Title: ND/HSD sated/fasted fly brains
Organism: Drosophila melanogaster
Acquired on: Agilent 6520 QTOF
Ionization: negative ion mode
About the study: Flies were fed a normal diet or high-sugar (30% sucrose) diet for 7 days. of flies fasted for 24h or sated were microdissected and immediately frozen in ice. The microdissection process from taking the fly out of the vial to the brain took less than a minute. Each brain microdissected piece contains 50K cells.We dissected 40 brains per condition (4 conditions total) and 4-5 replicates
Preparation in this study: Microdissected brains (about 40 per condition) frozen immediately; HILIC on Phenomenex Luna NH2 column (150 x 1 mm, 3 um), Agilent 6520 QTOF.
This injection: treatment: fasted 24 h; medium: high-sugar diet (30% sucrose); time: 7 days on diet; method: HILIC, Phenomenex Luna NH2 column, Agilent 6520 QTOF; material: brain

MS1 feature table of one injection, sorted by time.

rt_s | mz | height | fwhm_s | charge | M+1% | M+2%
1622 | 271.883 | 7.0e2 | 13 | - | - | -
1623 | 330.911 | 1.7e3 | 47 | 1 | 23 | -
1623 | 560.806 | 1.4e3 | 228 | 1 | 50 | -
1623 | 253.020 | 1.1e3 | 50 | - | - | -
1623 | 272.882 | 1.1e3 | 10 | - | - | -
1623 | 313.904 | 1.1e3 | 40 | - | - | -
1623 | 581.812 | 7.9e2 | 31 | - | - | -
1623 | 623.823 | 7.9e2 | 36 | - | - | -
1623 | 373.865 | 7.9e2 | 13 | - | - | -
1623 | 538.804 | 7.2e2 | 46 | - | - | -
1623 | 786.756 | 7.2e2 | 83 | - | - | -
1623 | 672.756 | 6.4e2 | 6 | - | - | -
1624 | 682.789 | 1.8e3 | 90 | 1 | 61 | 41
1624 | 700.796 | 1.4e3 | 89 | - | - | -
1624 | 554.816 | 1.2e3 | 202 | - | - | -
1624 | 317.892 | 9.8e2 | 24 | - | - | -
1624 | 838.742 | 7.9e2 | 29 | 1 | 74 | -
1624 | 559.808 | 7.0e2 | 42 | - | - | -
1624 | 362.896 | 6.7e2 | 57 | - | - | -
1625 | 176.933 | 1.6e3 | 62 | - | - | -
1625 | 364.890 | 1.5e3 | 107 | - | - | -
1625 | 379.909 | 1.3e3 | 53 | - | - | -
1625 | 287.912 | 1.2e3 | 49 | - | - | -
1625 | 432.833 | 1.2e3 | 39 | - | - | -
1625 | 330.848 | 1.0e3 | 21 | - | - | -
1625 | 761.766 | 9.3e2 | 138 | - | - | -
1625 | 516.853 | 8.1e2 | 15 | - | - | -
1625 | 340.898 | 8.1e2 | 15 | - | - | -
1626 | 226.010 | 1.3e3 | 10 | - | - | -
1626 | 657.786 | 1.3e3 | 7 | - | - | -
1626 | 381.905 | 7.6e2 | 58 | - | - | -
1626 | 209.068 | 7.2e2 | 21 | - | - | -
1626 | 674.794 | 7.2e2 | 35 | 1 | 57 | -
1626 | 459.827 | 7.2e2 | 27 | - | - | -
1627 | 502.837 | 1.1e3 | 146 | - | - | -
1627 | 320.886 | 7.4e2 | 18 | - | - | -
1628 | 416.270 | 1.1e3 | 27 | - | - | -
1628 | 521.843 | 7.1e2 | 36 | - | - | -
1629 | 597.822 | 7.8e2 | 11 | - | - | -
1630 | 354.861 | 1.2e3 | 7 | - | - | -
1632 | 716.767 | 6.7e2 | 6 | - | - | -
1633 | 639.781 | 1.2e3 | 63 | - | - | -
1633 | 208.070 | 1.1e3 | 51 | - | - | -
1633 | 734.775 | 8.0e2 | 20 | - | - | -
1634 | 291.083 | 1.2e3 | 7 | - | - | -
1634 | 198.956 | 8.5e2 | 15 | - | - | -
1634 | 477.292 | 7.9e2 | 7 | - | - | -
1634 | 701.799 | 7.0e2 | 77 | - | - | -
1634 | 786.765 | 6.4e2 | 8 | - | - | -
1635 | 275.885 | 1.0e3 | 6 | - | - | -
1635 | 171.140 | 9.7e2 | 27 | - | - | -
1635 | 176.979 | 8.8e2 | 12 | - | - | -
1636 | 372.865 | 1.9e3 | 73 | - | - | -
1636 | 314.900 | 1.7e3 | 21 | - | - | -
1636 | 260.922 | 1.6e3 | 13 | - | - | -
1636 | 192.070 | 7.5e2 | 25 | - | - | -
1636 | 762.766 | 6.5e2 | 33 | - | - | -
1637 | 416.267 | 1.0e3 | 43 | - | - | -
1637 | 330.987 | 9.9e2 | 22 | - | - | -
1637 | 272.879 | 8.0e2 | 5 | - | - | -
1637 | 193.055 | 7.7e2 | 66 | - | - | -
1638 | 380.970 | 8.7e2 | 7 | - | - | -
1638 | 461.299 | 7.3e2 | 24 | - | - | -
1638 | 366.890 | 6.9e2 | 20 | - | - | -
1638 | 491.801 | 6.4e2 | 69 | - | - | -
1639 | 59.015 | 1.0e3 | 35 | - | - | -
1639 | 551.820 | 9.5e2 | 18 | - | - | -
1639 | 914.389 | 8.9e2 | 11 | 3 | 123 | -
1639 | 198.951 | 8.0e2 | 13 | - | - | -
1639 | 289.907 | 7.1e2 | 10 | - | - | -
1639 | 236.182 | 6.5e2 | 6 | - | - | -
1639 | 593.777 | 6.5e2 | 35 | - | - | -
1639 | 235.923 | 6.4e2 | 9 | - | - | -
1640 | 285.049 | 1.4e3 | 69 | - | - | -
1640 | 174.059 | 1.2e3 | 12 | - | - | -
1640 | 537.810 | 8.8e2 | 14 | - | - | -
1640 | 319.888 | 8.4e2 | 103 | - | - | -
1640 | 199.169 | 8.2e2 | 10 | - | - | -
1641 | 435.089 | 1.4e3 | 15 | - | - | -
1641 | 285.047 | 1.0e3 | 12 | - | - | -
1641 | 691.974 | 8.5e2 | 96 | - | - | -
1641 | 317.890 | 7.6e2 | 9 | - | - | -
1641 | 199.172 | 6.8e2 | 18 | - | - | -
1642 | 339.897 | 1.7e3 | 59 | - | - | -
1642 | 669.448 | 1.1e3 | 9 | - | - | -
1642 | 617.413 | 1.0e3 | 6 | - | - | -
1642 | 693.450 | 8.0e2 | 11 | 1 | 47 | -
1642 | 247.045 | 7.6e2 | 16 | - | - | -
1642 | 400.860 | 6.9e2 | 13 | - | - | -
1642 | 356.847 | 6.7e2 | 33 | - | - | -
1643 | 354.857 | 1.5e3 | 42 | - | - | -
1643 | 152.932 | 1.1e3 | 44 | - | - | -
1643 | 276.877 | 1.1e3 | 9 | - | - | -
1643 | 825.405 | 1.0e3 | 11 | 1 | 49 | -
1643 | 397.044 | 8.7e2 | 19 | - | - | -
1643 | 616.469 | 8.0e2 | 5 | - | - | -
1644 | 281.249 | 2.0e3 | 17 | 1 | 24 | -
1644 | 150.936 | 1.5e3 | 59 | - | - | -
1644 | 933.748 | 1.1e3 | 8 | 3 | 91 | -
1644 | 275.880 | 1.0e3 | 15 | - | - | -
1644 | 672.753 | 8.5e2 | 34 | - | - | -
1644 | 116.997 | 7.6e2 | 6 | - | - | -
1644 | 929.398 | 7.4e2 | 14 | - | - | -
1644 | 226.012 | 7.1e2 | 41 | - | - | -
1645 | 265.148 | 1.8e3 | 21 | - | - | -
1645 | 933.078 | 9.0e2 | 11 | 3 | 154 | -
1645 | 177.038 | 8.1e2 | 13 | - | - | -
1645 | 934.425 | 6.7e2 | 15 | - | - | -
1646 | 827.421 | 1.7e3 | 8 | 1 | 49 | -
1646 | 801.413 | 8.6e2 | 11 | - | - | -
1646 | 285.096 | 6.9e2 | 6 | - | - | -
1647 | 1041.039 | 1.1e3 | 26 | - | - | -
1647 | 931.407 | 9.9e2 | 14 | - | - | -
1648 | 671.465 | 1.7e3 | 9 | 1 | 46 | -
1648 | 272.881 | 1.0e3 | 46 | - | - | -
1648 | 516.812 | 8.1e2 | 8 | - | - | -
1648 | 1009.392 | 7.8e2 | 8 | - | - | -
1649 | 855.451 | 1.7e3 | 11 | 1 | 47 | -
1649 | 775.453 | 1.1e3 | 8 | 1 | 54 | -
1649 | 644.502 | 1.1e3 | 11 | - | - | -
1649 | 270.933 | 6.6e2 | 12 | - | - | -
1649 | 362.893 | 6.4e2 | 7 | - | - | -
1650 | 699.496 | 1.4e3 | 12 | - | - | -
1650 | 829.434 | 1.3e3 | 12 | 1 | 41 | -
1650 | 673.480 | 1.2e3 | 10 | 1 | 47 | -
1650 | 285.049 | 1.1e3 | 15 | - | - | -
1651 | 413.857 | 1.8e3 | 14 | - | - | -
1651 | 1002.930 | 8.6e2 | 22 | - | - | -
1651 | 786.526 | 6.8e2 | 10 | 1 | 58 | -
1651 | 249.160 | 6.7e2 | 19 | - | - | -
1652 | 174.056 | 8.3e2 | 12 | - | - | -
1652 | 857.499 | 6.8e2 | 18 | - | - | -
1653 | 475.298 | 1.8e3 | 9 | - | - | -
1653 | 631.253 | 1.2e3 | 11 | 1 | 62 | -
1653 | 293.177 | 8.9e2 | 42 | - | - | -
1653 | 553.278 | 6.5e2 | 5 | - | - | -
1654 | 734.767 | 8.8e2 | 63 | - | - | -
1654 | 276.929 | 7.9e2 | 16 | - | - | -
1654 | 227.202 | 7.5e2 | 44 | - | - | -
1654 | 120.037 | 6.9e2 | 9 | - | - | -
1654 | 538.803 | 6.4e2 | 43 | - | - | -
1655 | 283.265 | 1.7e3 | 28 | - | - | -
1655 | 613.786 | 9.1e2 | 177 | - | - | -
1655 | 141.018 | 6.6e2 | 78 | - | - | -
1656 | 1041.047 | 9.5e2 | 13 | - | - | -
1656 | 742.538 | 9.1e2 | 24 | - | - | -
1656 | 595.790 | 8.3e2 | 13 | - | - | -
1657 | 259.920 | 1.9e3 | 14 | - | - | -
1657 | 314.904 | 1.4e3 | 19 | - | - | -
1657 | 287.911 | 1.2e3 | 34 | - | - | -
1657 | 155.061 | 1.1e3 | 12 | - | - | -
1657 | 635.289 | 8.3e2 | 5 | - | - | -
1658 | 209.937 | 9.3e2 | 16 | - | - | -
1658 | 340.892 | 7.2e2 | 16 | - | - | -
1658 | 479.327 | 6.5e2 | 5 | - | - | -
1659 | 317.893 | 1.1e3 | 19 | - | - | -
1659 | 209.934 | 1.0e3 | 38 | - | - | -
1659 | 275.881 | 1.0e3 | 21 | - | - | -
1659 | 637.782 | 7.6e2 | 10 | - | - | -
1659 | 728.558 | 7.5e2 | 35 | 1 | 65 | -
1659 | 699.794 | 6.5e2 | 20 | - | - | -
1660 | 1000.926 | 1.1e3 | 100 | - | - | -
1660 | 285.046 | 1.1e3 | 11 | - | - | -
1660 | 198.955 | 8.6e2 | 28 | - | - | -
1660 | 337.065 | 7.7e2 | 14 | - | - | -
1660 | 581.812 | 7.5e2 | 24 | - | - | -
1660 | 211.927 | 6.8e2 | 8 | - | - | -
1660 | 199.170 | 6.7e2 | 14 | - | - | -
1661 | 477.840 | 1.9e3 | 200 | - | - | -
1661 | 358.877 | 9.9e2 | 6 | - | - | -
1661 | 726.543 | 6.9e2 | 11 | - | - | -
1661 | 786.754 | 6.4e2 | 32 | - | - | -
1662 | 235.180 | 1.6e3 | 20 | - | - | -
1662 | 291.084 | 1.5e3 | 23 | - | - | -
1663 | 379.909 | 9.1e2 | 37 | - | - | -
1663 | 640.779 | 8.5e2 | 41 | - | - | -
1663 | 416.274 | 7.9e2 | 10 | - | - | -
1663 | 253.017 | 7.8e2 | 10 | - | - | -
1666 | 293.175 | 8.6e2 | 14 | - | - | -
1666 | 614.784 | 7.1e2 | 62 | - | - | -
1667 | 1041.041 | 1.2e3 | 23 | - | - | -
1667 | 174.058 | 9.9e2 | 27 | - | - | -
1667 | 658.790 | 9.1e2 | 40 | - | - | -
1667 | 621.827 | 6.8e2 | 19 | - | - | -
1667 | 459.830 | 6.6e2 | 22 | - | - | -
1669 | 311.905 | 1.6e3 | 102 | - | - | -
1669 | 551.813 | 8.4e2 | 21 | - | - | -
1670 | 196.903 | 1.3e3 | 12 | - | - | -
1670 | 683.785 | 6.4e2 | 18 | - | - | -
1671 | 553.818 | 1.5e3 | 43 | - | - | -
1671 | 209.067 | 7.0e2 | 4 | - | - | -
1672 | 595.782 | 1.2e3 | 37 | - | - | -
1672 | 434.972 | 6.7e2 | 46 | - | - | -
1672 | 289.909 | 6.4e2 | 21 | - | - | -
1674 | 259.923 | 1.5e3 | 22 | - | - | -
1674 | 314.899 | 1.1e3 | 4 | - | - | -
1674 | 233.042 | 1.1e3 | 16 | - | - | -
1674 | 293.181 | 8.0e2 | 10 | - | - | -
1674 | 115.077 | 7.9e2 | 10 | - | - | -
1675 | 726.787 | 6.4e2 | 62 | - | - | -
1676 | 371.865 | 1.0e3 | 12 | - | - | -
1676 | 312.983 | 7.5e2 | 30 | - | - | -
1677 | 196.904 | 1.1e3 | 23 | - | - | -
1677 | 550.767 | 6.7e2 | 23 | - | - | -
1678 | 291.088 | 1.1e3 | 31 | - | - | -
1679 | 710.980 | 1.1e3 | 13 | 1 | 62 | -
1679 | 176.931 | 1.1e3 | 20 | - | - | -
1679 | 516.808 | 8.8e2 | 11 | - | - | -
1679 | 630.791 | 7.9e2 | 19 | 1 | 46 | -
1679 | 984.003 | 6.4e2 | 22 | - | - | -
1680 | 150.938 | 1.1e3 | 20 | - | - | -
1680 | 253.022 | 9.4e2 | 11 | - | - | -
1680 | 432.831 | 8.2e2 | 27 | - | - | -
1680 | 708.773 | 7.0e2 | 97 | - | - | -
1681 | 330.912 | 1.1e3 | 46 | - | - | -
1681 | 400.860 | 8.2e2 | 34 | - | - | -
1681 | 247.049 | 8.1e2 | 14 | - | - | -
1681 | 797.954 | 8.1e2 | 8 | - | - | -
1682 | 711.477 | 1.0e3 | 69 | - | - | -
1682 | 374.854 | 8.8e2 | 48 | - | - | -
1682 | 276.929 | 6.8e2 | 17 | - | - | -
1682 | 233.046 | 6.7e2 | 7 | - | - | -
1683 | 209.068 | 6.4e2 | 36 | - | - | -
1685 | 797.453 | 7.5e2 | 31 | - | - | -
1685 | 697.969 | 6.8e2 | 70 | - | - | -
1685 | 337.063 | 6.4e2 | 21 | - | - | -
1686 | 810.462 | 9.4e2 | 65 | - | - | -
1686 | 811.467 | 8.9e2 | 63 | - | - | -
1686 | 983.992 | 6.8e2 | 13 | - | - | -
1687 | 723.480 | 2.0e3 | 136 | 2 | 86 | -
1687 | 413.873 | 1.6e3 | 6 | - | - | -
1687 | 314.903 | 9.7e2 | 14 | - | - | -
1687 | 683.792 | 6.6e2 | 22 | - | - | -
1687 | 494.945 | 6.5e2 | 21 | - | - | -
1688 | 435.082 | 1.0e3 | 42 | - | - | -
1689 | 551.811 | 6.6e2 | 13 | - | - | -
1690 | 710.472 | 1.6e3 | 85 | - | - | -
1691 | 285.049 | 1.1e3 | 28 | - | - | -
1691 | 173.075 | 1.0e3 | 11 | - | - | -
1691 | 502.836 | 8.3e2 | 67 | - | - | -
1691 | 810.965 | 8.1e2 | 47 | - | - | -
1691 | 330.984 | 6.8e2 | 8 | - | - | -
1692 | 233.047 | 7.6e2 | 10 | - | - | -
1693 | 710.973 | 1.4e3 | 37 | - | - | -
1693 | 630.795 | 7.1e2 | 73 | - | - | -
1695 | 176.927 | 7.8e2 | 7 | - | - | -
1695 | 551.821 | 7.2e2 | 16 | - | - | -
1696 | 516.807 | 9.5e2 | 9 | - | - | -
1696 | 254.907 | 7.8e2 | 38 | - | - | -
1696 | 724.988 | 7.7e2 | 52 | - | - | -
1697 | 196.906 | 1.4e3 | 12 | - | - | -
1697 | 195.035 | 6.7e2 | 11 | - | - | -
1697 | 116.999 | 6.4e2 | 31 | - | - | -
1698 | 356.991 | 9.7e2 | 8 | - | - | -
1698 | 595.793 | 7.4e2 | 6 | - | - | -
1700 | 291.083 | 1.3e3 | 11 | - | - | -
1700 | 260.920 | 1.1e3 | 26 | - | - | -
1700 | 177.038 | 7.4e2 | 4 | - | - | -
1701 | 550.774 | 7.3e2 | 8 | - | - | -
1701 | 722.473 | 7.3e2 | 40 | - | - | -
1701 | 270.936 | 6.9e2 | 12 | - | - | -
1703 | 413.875 | 1.6e3 | 10 | - | - | -
1703 | 353.856 | 1.1e3 | 32 | - | - | -
1703 | 358.880 | 1.0e3 | 43 | - | - | -
1703 | 174.057 | 7.2e2 | 15 | - | - | -
1705 | 313.908 | 8.9e2 | 71 | - | - | -
1705 | 291.087 | 8.3e2 | 4 | - | - | -
1705 | 176.980 | 7.0e2 | 7 | - | - | -
1706 | 208.070 | 1.5e3 | 60 | - | - | -
1706 | 640.780 | 7.1e2 | 24 | - | - | -
1706 | 174.061 | 7.1e2 | 11 | - | - | -
1706 | 176.931 | 7.0e2 | 18 | - | - | -
1706 | 134.973 | 6.5e2 | 22 | - | - | -
1707 | 353.860 | 7.6e2 | 8 | - | - | -
1707 | 593.777 | 6.6e2 | 65 | - | - | -
1708 | 233.039 | 7.3e2 | 8 | - | - | -
1709 | 614.777 | 6.7e2 | 8 | - | - | -
1710 | 294.889 | 1.8e3 | 69 | - | - | -
1710 | 166.023 | 6.7e2 | 13 | - | - | -
1711 | 227.203 | 6.6e2 | 25 | - | - | -
1712 | 537.807 | 9.2e2 | 24 | - | - | -
1712 | 797.457 | 8.1e2 | 11 | - | - | -
1712 | 442.872 | 8.0e2 | 9 | - | - | -
1713 | 314.903 | 1.2e3 | 16 | - | - | -
1713 | 358.874 | 7.2e2 | 7 | - | - | -
1713 | 807.987 | 6.5e2 | 5 | - | - | -
1714 | 551.814 | 7.9e2 | 17 | - | - | -
1714 | 434.970 | 7.5e2 | 63 | - | - | -
1715 | 416.872 | 1.4e3 | 49 | 1 | 34 | -
1715 | 196.904 | 1.3e3 | 8 | - | - | -
1715 | 371.868 | 8.5e2 | 47 | - | - | -
1715 | 637.785 | 8.1e2 | 140 | - | - | -
1715 | 253.022 | 8.0e2 | 7 | - | - | -
1715 | 312.985 | 7.8e2 | 37 | - | - | -
1715 | 94.981 | 7.5e2 | 45 | - | - | -
1715 | 621.822 | 7.0e2 | 38 | - | - | -
1716 | 122.033 | 1.1e3 | 18 | - | - | -
1716 | 260.921 | 1.1e3 | 9 | - | - | -
1716 | 364.893 | 9.3e2 | 16 | - | - | -
1716 | 372.870 | 8.3e2 | 10 | - | - | -
1716 | 672.755 | 8.2e2 | 11 | - | - | -
1716 | 193.054 | 8.1e2 | 15 | - | - | -
1717 | 260.916 | 1.1e3 | 11 | - | - | -
1717 | 247.048 | 8.3e2 | 22 | - | - | -
1717 | 209.934 | 7.7e2 | 62 | - | - | -
1718 | 638.783 | 1.7e3 | 130 | - | - | -
1718 | 413.863 | 1.7e3 | 10 | - | - | -
1718 | 265.148 | 9.2e2 | 27 | - | - | -
1718 | 516.805 | 8.5e2 | 12 | - | - | -
1718 | 459.827 | 7.5e2 | 35 | - | - | -
1718 | 120.038 | 7.5e2 | 16 | - | - | -
1718 | 129.090 | 6.4e2 | 25 | - | - | -
1719 | 435.085 | 1.4e3 | 28 | - | - | -
1719 | 150.936 | 1.3e3 | 40 | - | - | -
1719 | 337.062 | 6.9e2 | 16 | - | - | -
1720 | 194.939 | 2.1e3 | 151 | - | - | -
1721 | 339.897 | 1.2e3 | 68 | - | - | -
1721 | 417.074 | 7.7e2 | 11 | - | - | -
1721 | 400.862 | 6.8e2 | 44 | - | - | -
1721 | 544.844 | 6.5e2 | 27 | - | - | -
1722 | 380.905 | 1.6e3 | 160 | 1 | 32 | -
1722 | 168.962 | 7.3e2 | 13 | - | - | -
1723 | 259.921 | 1.7e3 | 115 | - | - | -
1723 | 285.047 | 1.3e3 | 27 | - | - | -
1723 | 285.098 | 1.3e3 | 31 | - | - | -
1723 | 499.842 | 1.2e3 | 76 | - | - | -
1723 | 330.911 | 1.0e3 | 17 | - | - | -
1723 | 212.913 | 8.6e2 | 12 | - | - | -
1723 | 722.470 | 8.1e2 | 36 | - | - | -
1723 | 640.783 | 7.1e2 | 22 | - | - | -
1723 | 550.766 | 6.5e2 | 30 | - | - | -
1724 | 260.920 | 1.2e3 | 39 | - | - | -
1724 | 358.878 | 8.4e2 | 16 | - | - | -
1725 | 330.982 | 7.6e2 | 27 | - | - | -
1726 | 697.469 | 8.1e2 | 9 | - | - | -
1727 | 254.907 | 8.9e2 | 27 | - | - | -
1728 | 399.862 | 1.2e3 | 94 | - | - | -
1729 | 595.785 | 1.0e3 | 30 | - | - | -
1729 | 681.791 | 6.7e2 | 39 | - | - | -
1730 | 287.911 | 9.9e2 | 52 | - | - | -
1731 | 596.806 | 8.1e2 | 12 | - | - | -
1732 | 77.040 | 6.9e2 | 9 | - | - | -
1733 | 214.915 | 1.3e3 | 13 | - | - | -
1734 | 293.177 | 7.4e2 | 58 | - | - | -
1735 | 339.894 | 9.6e2 | 11 | - | - | -
1735 | 417.069 | 6.6e2 | 8 | - | - | -
1736 | 171.139 | 1.3e3 | 111 | - | - | -
1736 | 477.836 | 1.2e3 | 9 | - | - | -
1736 | 291.086 | 6.4e2 | 6 | - | - | -
1737 | 364.891 | 9.1e2 | 8 | - | - | -
1737 | 353.859 | 8.9e2 | 17 | - | - | -
1737 | 199.171 | 7.3e2 | 43 | - | - | -
1738 | 196.905 | 1.5e3 | 19 | - | - | -
1738 | 150.935 | 1.4e3 | 24 | - | - | -
1738 | 173.076 | 1.1e3 | 54 | - | - | -
1738 | 134.973 | 8.4e2 | 21 | - | - | -
1738 | 372.864 | 7.5e2 | 56 | - | - | -
1738 | 289.911 | 6.9e2 | 14 | - | - | -
1738 | 276.929 | 6.5e2 | 29 | - | - | -
1739 | 553.819 | 1.1e3 | 37 | - | - | -
1739 | 116.996 | 7.5e2 | 13 | - | - | -
1739 | 198.955 | 7.5e2 | 54 | - | - | -
1740 | 356.994 | 1.2e3 | 160 | - | - | -
1740 | 502.837 | 8.3e2 | 74 | - | - | -
1740 | 551.819 | 7.7e2 | 25 | - | - | -
1741 | 138.937 | 1.2e3 | 78 | - | - | -
1742 | 537.803 | 8.8e2 | 14 | - | - | -
1743 | 760.767 | 7.0e2 | 44 | - | - | -
1744 | 983.998 | 8.9e2 | 61 | - | - | -
1744 | 247.052 | 7.4e2 | 19 | - | - | -
1745 | 595.785 | 7.8e2 | 16 | - | - | -
1746 | 265.148 | 1.1e3 | 18 | - | - | -
1746 | 330.979 | 7.9e2 | 12 | - | - | -
1746 | 120.039 | 6.7e2 | 24 | - | - | -
1747 | 285.047 | 1.2e3 | 43 | - | - | -
1747 | 711.477 | 9.1e2 | 57 | - | - | -
1747 | 400.865 | 6.9e2 | 14 | - | - | -
1747 | 734.770 | 6.5e2 | 27 | - | - | -
1748 | 330.915 | 1.2e3 | 93 | - | - | -
1748 | 174.058 | 9.0e2 | 39 | - | - | -
1748 | 339.894 | 8.3e2 | 9 | - | - | -
1748 | 371.871 | 7.9e2 | 11 | - | - | -
1748 | 317.890 | 6.4e2 | 47 | - | - | -
1749 | 413.824 | 1.2e3 | 21 | - | - | -
1749 | 293.176 | 8.0e2 | 20 | - | - | -
1749 | 810.965 | 8.0e2 | 57 | - | - | -
1749 | 459.831 | 6.5e2 | 35 | - | - | -
1750 | 214.913 | 1.5e3 | 76 | - | - | -
1750 | 441.871 | 1.1e3 | 80 | - | - | -
1750 | 442.868 | 1.0e3 | 61 | - | - | -
1750 | 724.988 | 6.5e2 | 25 | - | - | -
1751 | 430.835 | 1.3e3 | 48 | - | - | -
1752 | 176.930 | 8.6e2 | 18 | - | - | -
1755 | 797.453 | 7.2e2 | 28 | 1 | 56 | -
1756 | 595.779 | 8.4e2 | 11 | - | - | -
1757 | 137.936 | 1.0e3 | 53 | - | - | -
1758 | 364.889 | 1.1e3 | 33 | - | - | -
1758 | 227.202 | 8.5e2 | 17 | - | - | -
1758 | 434.972 | 8.2e2 | 32 | - | - | -
1759 | 253.019 | 1.1e3 | 42 | - | - | -
